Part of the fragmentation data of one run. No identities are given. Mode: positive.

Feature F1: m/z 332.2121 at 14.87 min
strong (>30%): 98.9846 270.2698 304.8645 332.2125
medium (5-30%): 91.0548 176.9891 210.0559 228.0662 259.8778 260.8746 268.2632 269.2669 271.2731 286.8547 303.8671
weak (<5%): 240.2688 242.8642

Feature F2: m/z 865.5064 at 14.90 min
strong (>30%): 865.5050
medium (5-30%): 559.2503 733.4658
weak (<5%): 135.1640 217.9578 542.2675

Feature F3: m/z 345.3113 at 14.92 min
strong (>30%): 284.2582
medium (5-30%): 266.2473 283.2475 285.2622 287.1469
weak (<5%): 255.1571 345.3100

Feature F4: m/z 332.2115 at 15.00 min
strong (>30%): 98.9846 260.8748 270.2697 304.8645 332.2122
medium (5-30%): 172.9427 190.9529 210.0562 228.0668 240.2692 259.8778 268.2635 269.2665 271.2729 286.8538 303.8677
weak (<5%): 91.0546 176.9890 242.8644

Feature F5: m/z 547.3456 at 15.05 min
strong (>30%): 274.8718 547.3431
medium (5-30%): 234.0536
weak (<5%): 89.0602 219.9515 220.8465 235.0019 256.8615 258.9151 272.8720 275.8710 300.0425 324.2790 361.4219 461.4926 499.9736

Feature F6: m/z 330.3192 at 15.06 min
strong (>30%): 268.2634 269.2667
medium (5-30%): 98.9846

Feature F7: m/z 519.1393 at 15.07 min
strong (>30%): 91.0579 167.0554 299.0615
medium (5-30%): 73.0474 149.0450 184.0733 239.0955 246.9103 281.0515 300.0636 344.9769 359.0294
weak (<5%): 228.8989

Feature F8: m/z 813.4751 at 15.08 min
strong (>30%): 813.4750
medium (5-30%): 681.4316
weak (<5%): 200.8981 228.9317 658.6633

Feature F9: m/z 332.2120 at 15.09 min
strong (>30%): 98.9846 260.8749 270.2700 304.8647 332.2125
medium (5-30%): 91.0547 176.9890 190.9534 210.0562 228.0665 259.8777 268.2635 269.2667 271.2728 286.8541 303.8672
weak (<5%): 172.9424 240.2692

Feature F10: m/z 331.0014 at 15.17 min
strong (>30%): 269.2668
medium (5-30%): 98.9846 258.8771 268.2635 270.2700 302.8668

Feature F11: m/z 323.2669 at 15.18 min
strong (>30%): 59.0499 262.2140 294.8357
medium (5-30%): 66.9993 101.0599 226.0685 232.8344 246.9110 250.8455 256.8791 263.2180 269.8934 276.8239 295.8368 298.8716 300.8694
weak (<5%): 95.0862 137.0571 254.8818 291.2296 294.8680

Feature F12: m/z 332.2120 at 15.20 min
strong (>30%): 98.9846 270.2699 304.8647 332.2124
medium (5-30%): 91.0544 210.0564 242.8644 259.8781 260.8747 268.2635 269.2668 271.2729 286.8539 303.8677
weak (<5%): 176.9892 228.0669 240.2683

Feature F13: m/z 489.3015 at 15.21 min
strong (>30%): 177.0329 489.3046
medium (5-30%): 66.8818
weak (<5%): 162.0222 362.7797

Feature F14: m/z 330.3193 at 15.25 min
strong (>30%): 268.2635 269.2668
medium (5-30%): 98.9846

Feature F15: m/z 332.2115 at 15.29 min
strong (>30%): 98.9846 260.8747 270.2697 304.8646 332.2123
medium (5-30%): 91.0546 176.9889 210.0563 228.0666 259.8777 268.2634 269.2669 271.2726 286.8535 303.8672
weak (<5%): 240.2681 258.8775 285.8562

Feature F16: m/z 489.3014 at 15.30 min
strong (>30%): 177.0328 489.3046
weak (<5%): 336.8024

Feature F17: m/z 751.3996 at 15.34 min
strong (>30%): 751.3924
medium (5-30%): 442.1691 707.3700 733.3922
weak (<5%): 57.9559 152.0368 165.0007 256.0870 309.1685 408.3882 604.3437 689.3571 708.3641 734.3820

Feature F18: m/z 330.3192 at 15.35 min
strong (>30%): 268.2633 269.2666
medium (5-30%): 98.9846
weak (<5%): 302.8667

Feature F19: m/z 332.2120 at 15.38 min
strong (>30%): 98.9846 270.2698 304.8646 332.2123
medium (5-30%): 91.0548 210.0560 259.8788 260.8747 268.2633 269.2667 271.2728 286.8541 303.8672
weak (<5%): 176.9886 228.0664 240.2681 285.8548

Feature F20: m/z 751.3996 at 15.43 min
strong (>30%): 751.3972
medium (5-30%): 442.1697 707.3735 733.3884
weak (<5%): 66.9894 256.0911 535.3244 604.3430 632.3391 689.3631 690.3557 708.3735 734.3820

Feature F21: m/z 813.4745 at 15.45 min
strong (>30%): 813.4736
weak (<5%): 84.9411 96.0192 135.8716 256.9768 291.3443 350.2957 657.3990 681.4307

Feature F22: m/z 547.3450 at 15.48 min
strong (>30%): 547.3399
medium (5-30%): 234.0540 274.8726
weak (<5%): 89.0602 99.9534 184.0743 235.2737 255.2350 256.8610 306.7162 311.7527 362.6707

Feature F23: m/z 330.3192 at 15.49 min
strong (>30%): 268.2633 269.2666
medium (5-30%): 98.9846
weak (<5%): 302.8669

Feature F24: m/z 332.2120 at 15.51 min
strong (>30%): 98.9846 270.2699 304.8646 332.2125
medium (5-30%): 91.0546 210.0563 228.0669 240.2681 259.8779 260.8749 268.2635 269.2669 271.2728 286.8535 303.8672
weak (<5%): 176.9895 242.8642

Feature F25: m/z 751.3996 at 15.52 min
strong (>30%): 751.3951
medium (5-30%): 707.3763 733.3920
weak (<5%): 54.0651 108.9809 121.9239 403.0620 442.1680 492.2950 509.9925 656.6318 689.3621 734.3879

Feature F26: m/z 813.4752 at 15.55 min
strong (>30%): 813.4752
medium (5-30%): 66.9990
weak (<5%): 78.9488 99.0281 219.8828 425.7064 445.2218 681.4309

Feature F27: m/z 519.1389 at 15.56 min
strong (>30%): 167.0554 299.0616
medium (5-30%): 91.0580 149.0448 184.0731 239.0952 281.0515 344.9765 359.0298 364.7794 457.1737
weak (<5%): 73.0476 104.1074 221.9644 259.9815

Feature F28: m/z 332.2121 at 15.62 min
strong (>30%): 98.9846 260.8748 270.2699 304.8646 332.2125
medium (5-30%): 91.0548 210.0563 228.0671 240.2688 259.8782 268.2636 269.2668 271.2728 286.8542 303.8674
weak (<5%): 176.9894 242.8638

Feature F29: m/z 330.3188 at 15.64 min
strong (>30%): 268.2633 269.2666
medium (5-30%): 98.9846
weak (<5%): 302.8671

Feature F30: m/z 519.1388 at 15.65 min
strong (>30%): 167.0555 184.0733 299.0612
medium (5-30%): 91.0580 149.0453 239.0958 281.0520 300.0637 344.9763 359.0300 457.1728
weak (<5%): 73.0473 225.0427 447.2922

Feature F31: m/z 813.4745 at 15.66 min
strong (>30%): 813.4755
weak (<5%): 445.2145 681.4230 698.1579

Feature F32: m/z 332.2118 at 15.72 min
strong (>30%): 98.9846 270.2699 304.8647 332.2125
medium (5-30%): 176.9893 210.0563 259.8781 260.8748 268.2631 269.2667 271.2724 286.8539 303.8670
weak (<5%): 91.0545 228.0674 242.8640

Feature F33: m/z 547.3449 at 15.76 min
strong (>30%): 547.3515
medium (5-30%): 234.0551 274.8725
weak (<5%): 78.0003 89.0602 152.1918 163.1472 184.0735 256.7257 311.2555

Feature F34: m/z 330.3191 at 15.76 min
strong (>30%): 268.2633 269.2666
medium (5-30%): 98.9845

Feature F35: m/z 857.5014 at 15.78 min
strong (>30%): 557.3918 689.4359 697.4656
medium (5-30%): 340.3029 415.2108 474.2829 558.4009 585.4325 698.4697 746.1341
weak (<5%): 76.0221 94.9431 304.9722 377.9490

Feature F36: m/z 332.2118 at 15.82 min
strong (>30%): 98.9846 260.8748 270.2699 304.8647 332.2125
medium (5-30%): 91.0548 210.0563 228.0669 242.8631 259.8773 268.2631 269.2668 271.2723 286.8536 303.8674
weak (<5%): 176.9890

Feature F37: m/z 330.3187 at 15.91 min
strong (>30%): 268.2632 269.2666
medium (5-30%): 98.9846
weak (<5%): 302.8667

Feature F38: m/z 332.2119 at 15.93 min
strong (>30%): 98.9846 260.8749 270.2699 304.8643 332.2124
medium (5-30%): 176.9892 210.0565 228.0663 259.8780 268.2633 269.2668 271.2727 286.8541 303.8672
weak (<5%): 91.0546 242.8628 258.8757

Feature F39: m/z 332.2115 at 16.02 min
strong (>30%): 98.9846 270.2698 304.8644 332.2123
medium (5-30%): 210.0561 228.0664 259.8778 260.8747 268.2632 269.2667 271.2723 286.8533 303.8675
weak (<5%): 91.0546 176.9887 240.2685 242.8627

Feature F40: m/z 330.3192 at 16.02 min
strong (>30%): 268.2634 269.2667
medium (5-30%): 98.9846

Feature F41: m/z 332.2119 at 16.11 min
strong (>30%): 98.9846 260.8748 270.2697 304.8646 332.2123
medium (5-30%): 210.0562 228.0663 259.8777 268.2635 269.2667 271.2725 286.8549 303.8677
weak (<5%): 91.0546 176.9895

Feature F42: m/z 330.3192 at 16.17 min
strong (>30%): 268.2634 269.2667
medium (5-30%): 98.9846

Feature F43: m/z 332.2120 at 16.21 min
strong (>30%): 98.9846 270.2699 304.8647 332.2124
medium (5-30%): 210.0564 259.8784 260.8750 268.2637 269.2665 271.2722 286.8548 303.8678
weak (<5%): 91.0546 176.9893 228.0666 242.8648

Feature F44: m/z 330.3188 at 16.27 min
strong (>30%): 268.2633 269.2666
medium (5-30%): 98.9846 302.8669
weak (<5%): 258.8772

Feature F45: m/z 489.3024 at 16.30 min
strong (>30%): 177.0327 489.2963
weak (<5%): 104.1074 311.2574 336.8009 362.7824

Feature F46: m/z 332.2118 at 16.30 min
strong (>30%): 98.9846 270.2699 304.8648 332.2125
medium (5-30%): 210.0564 228.0662 259.8781 260.8748 268.2634 269.2670 271.2727 286.8542 303.8670
weak (<5%): 91.0546 176.9892

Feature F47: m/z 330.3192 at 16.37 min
strong (>30%): 268.2632 269.2665
medium (5-30%): 98.9845
weak (<5%): 302.8665

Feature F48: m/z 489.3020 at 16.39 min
strong (>30%): 489.2970
medium (5-30%): 177.0326
weak (<5%): 162.0220 264.0408 311.2561 362.7816

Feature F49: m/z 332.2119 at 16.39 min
strong (>30%): 98.9845 270.2698 304.8644 332.2121
medium (5-30%): 176.9890 210.0564 228.0667 259.8777 260.8746 268.2636 269.2669 271.2726 286.8536 303.8667
weak (<5%): 66.9224 91.0547

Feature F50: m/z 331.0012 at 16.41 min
strong (>30%): 269.2666
medium (5-30%): 98.9845 258.8771 268.2633 270.2696 302.8668

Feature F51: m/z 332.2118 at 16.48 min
strong (>30%): 98.9845 270.2697 304.8646 332.2124
medium (5-30%): 210.0564 228.0663 259.8776 260.8747 268.2630 269.2667 271.2731 286.8543 303.8667
weak (<5%): 176.9890 240.2694 242.8639 258.8772

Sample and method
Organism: Bathymodiolus brooksi
Instrument: Q Exactive
Preparation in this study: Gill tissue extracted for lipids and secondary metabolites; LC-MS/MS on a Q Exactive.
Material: gill tissue
Project: Bathymodiolus comp
Repository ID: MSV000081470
